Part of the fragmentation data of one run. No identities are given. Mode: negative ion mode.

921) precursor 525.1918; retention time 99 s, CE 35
112.9849	100
490.2287	15
480.2560	15
460.2187	13
240.1337	10
480.2163	4
412.1820	4
236.1022	4
368.9744	4
472.2180	4
501.4473	3
93.8759	3
96.9798	3
96.9755	3
109.9500	3

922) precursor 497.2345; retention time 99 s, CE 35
112.9850	100
451.2298	25
451.2637	5
327.1659	5
467.2593	4
362.6611	4
113.9877	4
95.0539	3
146.9204	3
98.1050	3

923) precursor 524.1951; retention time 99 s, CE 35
112.9850	100
478.2379	8
410.2027	5
98.9198	4
203.0520	4
197.8049	4
382.2090	4
108.0517	4
365.1656	3
204.8327	3
447.3704	3
239.9618	3
263.9322	3

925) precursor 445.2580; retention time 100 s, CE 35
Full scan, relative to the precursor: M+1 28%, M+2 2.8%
112.9849	100
68.9952	38
380.9749	8

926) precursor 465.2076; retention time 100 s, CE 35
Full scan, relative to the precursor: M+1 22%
112.9849	100
68.9952	30
465.2083	7
184.1086	6
233.1150	6
329.2311	5
89.0237	5
443.1528	4
241.1292	4
256.2323	4
367.0075	4
288.8485	4
327.2852	4
200.9642	4
240.1221	4
111.0935	4
175.1669	4
419.2011	4

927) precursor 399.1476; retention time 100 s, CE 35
112.9849	100
68.9952	36
353.1806	5
371.4314	3
136.8180	2

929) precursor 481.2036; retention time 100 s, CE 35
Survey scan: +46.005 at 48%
112.9849	100
68.9952	27
151.0257	10
435.2342	10
435.1981	6
415.1985	5
216.1529	5
141.1716	5
439.0348	5
363.3624	5
242.8782	4
180.1602	4
358.2555	4

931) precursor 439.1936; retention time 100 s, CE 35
112.9849	100
68.9952	32
188.7953	3
171.0932	3
92.1300	3
96.9596	3

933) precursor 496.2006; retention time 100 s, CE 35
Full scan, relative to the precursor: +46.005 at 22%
112.9848	100
164.0709	9
311.2207	7
404.8129	5
422.7544	4
219.1229	4
153.0665	4
76.0605	4
153.0215	4
334.1861	4
269.7216	4
348.1320	4
280.3203	4
144.0146	4
76.9247	4
133.9366	4

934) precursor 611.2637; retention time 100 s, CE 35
112.9849	100
565.3126	19
565.2674	14
497.2721	13
475.1786	9
419.7545	7
185.8800	7

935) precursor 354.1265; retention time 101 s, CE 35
112.9849	100
68.9952	41

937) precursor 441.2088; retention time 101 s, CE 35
112.9849	100
68.9952	29
395.2035	6

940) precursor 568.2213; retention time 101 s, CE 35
112.9849	100
522.2667	82
522.3029	37
327.2160	23
318.9791	21
250.1179	14
168.9888	13
269.1603	13
559.6339	12
430.7989	12
435.2862	12
369.9540	12
127.8360	12
281.1686	11
175.1794	11
495.1408	11
115.9161	10
371.1082	10
121.0347	9

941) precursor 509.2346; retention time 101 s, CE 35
463.2288	100
112.9850	80
368.9754	72
168.9883	45
463.2659	42
418.9718	31
218.9858	29
509.2343	18
133.0708	17
157.9986	15

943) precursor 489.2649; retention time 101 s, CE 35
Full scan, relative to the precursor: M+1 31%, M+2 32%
112.9849	100
68.9952	31
453.2446	20
453.2784	8
158.9745	6
148.0848	5
107.0496	5
97.0652	5
135.8877	5
233.8017	5
257.7343	4

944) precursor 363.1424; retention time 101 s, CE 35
318.9783	100
168.9886	85
118.9920	32
61.9880	6
297.1557	5
327.1655	4
112.9851	3

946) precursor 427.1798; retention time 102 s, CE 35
112.9849	100
68.9952	33
381.2128	14
89.0239	8
240.1340	7
96.9599	5
424.6662	5
163.0762	5
161.2065	4
76.8913	4

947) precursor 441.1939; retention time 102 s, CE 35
112.9849	100
68.9952	29
395.2024	10
262.3098	4
316.9809	4
436.9561	4
346.8802	4
230.0217	4
147.1826	3
136.9476	3

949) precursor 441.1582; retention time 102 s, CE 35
112.9849	100
68.9952	30
395.1968	7
316.9211	5
245.7904	5
407.0088	5
200.1784	4
87.9111	4
84.0021	4

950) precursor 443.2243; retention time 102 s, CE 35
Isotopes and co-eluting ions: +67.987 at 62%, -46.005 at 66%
112.9849	100
397.2217	32
68.9953	30
128.8648	9
432.6732	7
378.9020	7
237.9701	7
121.1094	7
145.9357	7
212.0203	7
365.1427	7
142.1690	6
78.0870	6

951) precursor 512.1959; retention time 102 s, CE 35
112.9849	100
466.2334	56
177.2198	19
127.0506	18
463.2612	17
473.6745	17
350.7303	17
156.8620	17

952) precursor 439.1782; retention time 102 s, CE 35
112.9849	100
68.9952	17
393.1744	14
299.6747	12
221.9715	12
117.0284	11
153.0666	11
101.8678	10

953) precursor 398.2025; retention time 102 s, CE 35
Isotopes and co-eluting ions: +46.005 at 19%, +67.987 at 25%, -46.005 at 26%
112.9849	100
303.9861	60
319.0092	45
321.1553	42
353.2181	40
353.1807	36
68.9952	27
236.1041	19
293.1746	17
125.9430	16
325.2224	15
268.3031	14
90.8784	14
221.1533	14
130.0862	14
156.9812	14
142.9173	13

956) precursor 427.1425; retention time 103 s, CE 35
112.9849	100
381.2130	45
68.9952	27
213.1769	11
116.9810	10
232.7345	10
339.6594	10
96.1352	10
159.0632	9

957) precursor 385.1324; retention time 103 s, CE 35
112.9850	100
304.9944	63
339.2028	62
339.1656	56
68.9952	20
240.1340	17
95.8646	15
300.7428	15
255.9178	14
84.9562	13
262.0350	13

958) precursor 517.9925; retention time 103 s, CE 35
368.9751	100
472.2752	90
168.9883	40
112.9849	24
277.1430	14
90.9399	13
236.7886	13
82.0340	12
316.7140	12
222.0337	11

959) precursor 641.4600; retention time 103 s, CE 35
329.2321	100
595.3215	95
641.4597	45
392.9754	33
112.9851	32
472.2308	32
301.0493	29
484.5935	28
307.6841	27
227.9031	24
194.1290	24

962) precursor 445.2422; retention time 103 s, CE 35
380.9751	100
112.9849	34
399.2385	28
118.9916	22
68.9953	16
399.1998	9
100.9330	8
278.0611	8
88.8717	7
87.9605	7

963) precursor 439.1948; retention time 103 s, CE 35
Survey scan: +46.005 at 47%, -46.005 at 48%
112.9849	100
393.1765	30
332.1171	22
142.9378	20
344.8962	18
135.0100	17
69.9767	17

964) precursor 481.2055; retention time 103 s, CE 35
435.2358	100
112.9851	65
331.0736	36
262.7731	34
141.9577	32
168.1076	31
224.0623	30
311.2188	30
238.1403	26

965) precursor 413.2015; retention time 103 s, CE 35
168.9886	100
368.9746	84
218.9850	28
118.9920	9
112.9851	7
367.1968	4

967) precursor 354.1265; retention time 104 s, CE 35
112.9849	100
68.9952	39
336.2217	23
293.2104	10
228.9033	9
63.8864	9
215.7965	8

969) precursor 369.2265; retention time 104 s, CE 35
168.9885	100
369.2266	51
323.1705	27
218.9846	21
112.9851	18
325.0928	11
325.1864	10
220.1087	10
171.1020	10
289.1805	9
146.8230	9
139.9431	8
119.0678	8
93.0806	7

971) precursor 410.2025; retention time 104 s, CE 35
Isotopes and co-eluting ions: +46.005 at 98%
364.1981	100
382.2064	95
184.1084	53
251.3176	44
359.1966	41
140.1335	40
314.0317	40
246.0719	40

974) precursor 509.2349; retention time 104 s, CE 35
463.2664	100
463.2306	47
168.9885	44
265.1471	40
112.9849	30
268.8706	25
85.0534	23
79.9916	21
297.3727	19

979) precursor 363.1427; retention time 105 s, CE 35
318.9784	100
168.9885	84
61.9878	28
118.9918	27
327.2015	15
327.1658	15
158.9780	12
229.7886	8
290.9667	8
216.0864	8
219.8190	7
333.8293	7
195.7983	7
217.1984	7

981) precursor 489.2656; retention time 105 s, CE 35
112.9849	100
453.2474	40
443.3168	38
224.9298	34
461.3265	32
338.3380	31
100.9330	31
123.1430	31
202.9599	29
276.3025	29
82.0732	28
88.9030	27

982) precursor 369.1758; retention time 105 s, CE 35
168.9884	100
323.1713	74
325.0952	30
297.1010	28
84.9084	27
209.0439	24
165.0111	23
177.2022	22

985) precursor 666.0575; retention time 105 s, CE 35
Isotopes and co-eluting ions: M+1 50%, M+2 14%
666.0574	100
620.0645	4
184.0393	2
636.0594	2
358.9985	2
515.0433	2
652.0552	1
221.0596	1
249.0542	1
543.0387	1
311.1676	1
486.0274	1
248.0464	1

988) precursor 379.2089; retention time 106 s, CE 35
311.1670	100
311.2211	16
174.9550	15
183.0110	10
146.9603	6
293.2108	6
333.2047	4
171.1019	3
379.2072	3
333.1565	3
242.9421	2
233.1140	2

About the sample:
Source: Homo sapiens
Mass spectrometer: Obitrap ID-X Tribrid
Time: 872 days post-mortem
Decomposition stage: Skeletonised
Method: HILIC, negative ESI, metabolomics
Material: tibial bone
Clinical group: deceased body donor
Study: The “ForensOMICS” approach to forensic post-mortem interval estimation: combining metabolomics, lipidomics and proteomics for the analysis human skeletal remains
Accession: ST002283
